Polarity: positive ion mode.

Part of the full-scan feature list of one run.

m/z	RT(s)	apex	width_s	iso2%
602.545	977	4.4e1	12	-
581.585	977	4.2e1	4	-
688.652	977	3.7e1	4	-
357.254	977	3.3e1	3	-
684.620	977	3.1e1	5	-
714.683	977	2.6e1	5	-
443.328	977	2.1e1	10	-
186.980	977	2.1e1	5	-
371.265	977	1.5e1	4	-
638.638	977	5.1e1	11	-
589.538	977	3.4e1	10	-
498.491	977	2.2e1	5	-
665.420	977	1.9e1	5	-
424.358	978	1.6e1	6	-
652.650	978	4.8e1	4	-
560.508	978	3.6e1	11	-
615.546	978	3.2e1	5	-
629.571	978	3.0e1	6	-
555.568	978	1.7e1	3	-
582.592	979	5.4e1	8	-
591.547	979	4.9e1	5	-
540.536	979	4.0e1	3	-
642.585	979	3.6e1	4	-
496.478	979	3.1e1	11	-
681.669	979	2.0e1	3	-
100.011	979	1.2e1	2	-
665.655	979	2.9e1	3	-
140.997	979	2.7e1	9	-
535.498	979	2.3e1	5	-
583.576	979	2.3e1	5	-
112.083	979	2.1e1	9	-
528.539	979	2.0e1	4	-
394.350	979	1.3e1	4	-
623.394	979	9.1e0	4	-
605.561	980	4.6e1	5	-
380.334	980	2.1e1	2	-
607.576	980	5.3e1	5	-
670.621	980	4.1e1	15	-
621.593	980	3.8e1	5	-
103.958	980	3.3e1	23	-
612.632	980	1.8e1	4	-
514.522	980	1.6e1	5	-
497.472	980	1.3e1	4	-
596.604	981	5.3e1	5	-
635.605	981	5.1e1	4	-
524.503	981	4.2e1	6	-
617.555	981	3.4e1	4	-
688.670	981	3.1e1	4	-
512.504	981	3.1e1	7	-
710.671	981	2.3e1	4	-
542.451	981	1.8e1	5	-
355.267	981	1.8e1	3	-
704.681	981	3.7e1	4	-
597.582	981	3.5e1	5	-
143.958	981	3.0e1	4	-
336.326	981	2.3e1	4	-
733.545	981	1.3e1	5	-
536.508	982	5.4e1	9	-
568.576	982	5.0e1	5	-
406.321	982	4.8e1	9	-
664.659	982	4.5e1	8	-
686.630	982	3.2e1	7	-
184.983	982	3.2e1	4	-
539.515	982	2.9e1	3	-
507.457	982	1.8e1	2	-
727.647	982	1.6e1	8	-
747.569	982	1.5e1	6	-
495.468	982	1.5e1	5	-
629.552	982	3.0e1	5	-
655.569	982	2.7e1	8	-
484.376	982	2.1e1	7	-
705.504	982	2.0e1	7	-
733.679	982	1.7e1	6	-
574.516	983	4.2e1	4	-
609.593	983	3.9e1	5	-
565.548	983	3.9e1	10	-
589.537	983	3.5e1	2	-
560.503	983	3.3e1	2	-
528.423	983	2.3e1	4	-
581.565	983	5.0e1	9	-
595.583	983	4.4e1	4	-
550.520	984	5.4e1	6	-
692.689	984	3.6e1	6	-
508.479	984	3.4e1	3	-
124.087	984	1.5e1	5	-
605.575	984	4.8e1	4	-
678.658	984	4.1e1	5	-
579.559	984	3.9e1	6	-
631.597	984	3.5e1	7	-
642.573	984	3.5e1	5	-
284.305	984	1.0e1	5	-
603.557	985	3.5e1	11	-
702.675	985	3.0e1	7	-
182.961	985	1.5e1	4	-
621.606	985	3.9e1	4	-
612.617	985	2.9e1	6	-
143.955	985	2.3e1	5	-
683.612	985	2.0e1	3	-
588.538	986	4.1e1	8	-
525.513	986	2.9e1	4	-
598.606	986	2.8e1	4	-
443.337	986	2.0e1	4	-
607.580	986	5.1e1	7	-
401.288	986	3.5e1	5	-
385.296	986	3.3e1	6	-
551.515	986	3.1e1	3	-
663.645	986	3.0e1	3	-
584.598	986	2.7e1	9	-
111.520	986	1.8e1	7	-
755.681	986	1.4e1	6	-
635.617	987	5.3e1	8	-
562.532	987	4.3e1	6	-
637.633	987	3.5e1	4	-
673.632	987	3.2e1	4	-
684.620	987	3.1e1	10	-
569.568	987	2.8e1	10	-
526.428	987	2.5e1	5	-
740.681	987	1.4e1	4	-
488.384	987	1.2e1	4	-
833.642	987	1.1e1	3	-
564.543	987	5.6e1	20	-
524.512	987	4.4e1	4	-
573.505	987	2.8e1	3	-
601.540	987	2.8e1	7	-
546.486	987	2.7e1	8	-
336.307	987	2.0e1	4	-
480.431	987	1.8e1	6	-
335.279	987	1.3e1	14	-
651.638	988	4.2e1	2	-
642.567	988	4.0e1	6	-
649.628	988	3.8e1	4	-
534.499	988	3.4e1	4	-
659.604	988	3.1e1	4	-
560.507	988	3.0e1	2	-
611.617	988	2.7e1	4	-
102.128	988	2.4e1	18	-
731.611	988	1.4e1	6	-
628.557	988	4.1e1	5	-
642.589	988	3.5e1	4	-
553.548	988	3.0e1	10	-
619.577	989	4.3e1	8	-
674.640	989	3.7e1	3	-
357.258	989	3.0e1	5	-
143.963	989	2.3e1	6	-
788.602	989	1.9e1	6	-
593.567	989	5.2e1	17	-
559.499	989	2.6e1	6	-
584.607	989	2.3e1	7	-
685.586	989	2.2e1	3	-
186.979	989	1.0e1	7	-
672.627	990	3.5e1	5	-
184.988	990	3.1e1	8	-
693.677	990	2.6e1	6	-
509.469	990	1.5e1	3	-
750.523	990	2.2e1	5	-
640.553	990	2.1e1	5	-
528.426	990	1.4e1	5	-
617.562	991	3.8e1	5	-
510.498	991	3.3e1	3	-
563.512	991	2.7e1	3	-
744.568	991	2.5e1	5	-
540.540	991	4.2e1	8	-
565.547	991	3.9e1	5	-
690.670	991	3.4e1	3	-
520.471	991	2.7e1	6	-
698.639	991	2.3e1	4	-
391.277	991	2.0e1	4	-
691.663	991	1.8e1	4	-
170.098	991	1.3e1	6	-
577.534	992	2.8e1	3	-
313.235	992	2.6e1	6	-
730.581	992	1.7e1	4	-
554.556	992	5.3e1	6	-
644.589	992	4.8e1	3	-
538.517	992	4.8e1	5	-
562.520	992	4.5e1	9	-
591.543	992	4.4e1	10	-
407.331	992	2.3e1	3	-
761.583	992	1.1e1	5	-
664.649	993	5.4e1	7	-
616.571	993	4.6e1	6	-
672.641	993	3.7e1	5	-
678.669	993	3.6e1	3	-
560.517	993	2.7e1	5	-
710.669	993	2.5e1	6	-
731.653	993	1.7e1	5	-
146.982	993	4.4e1	39	-
588.544	993	3.8e1	7	-
693.459	993	3.7e1	2	-
716.686	993	3.5e1	13	-
618.583	994	5.5e1	9	-
712.662	994	2.0e1	3	-
444.325	994	1.2e1	4	-
568.576	994	5.2e1	9	-
576.534	994	5.1e1	2	-
548.512	994	4.4e1	14	-
665.647	994	4.1e1	7	-
672.621	994	4.0e1	5	-
647.612	994	3.7e1	15	-
720.706	994	2.6e1	5	-
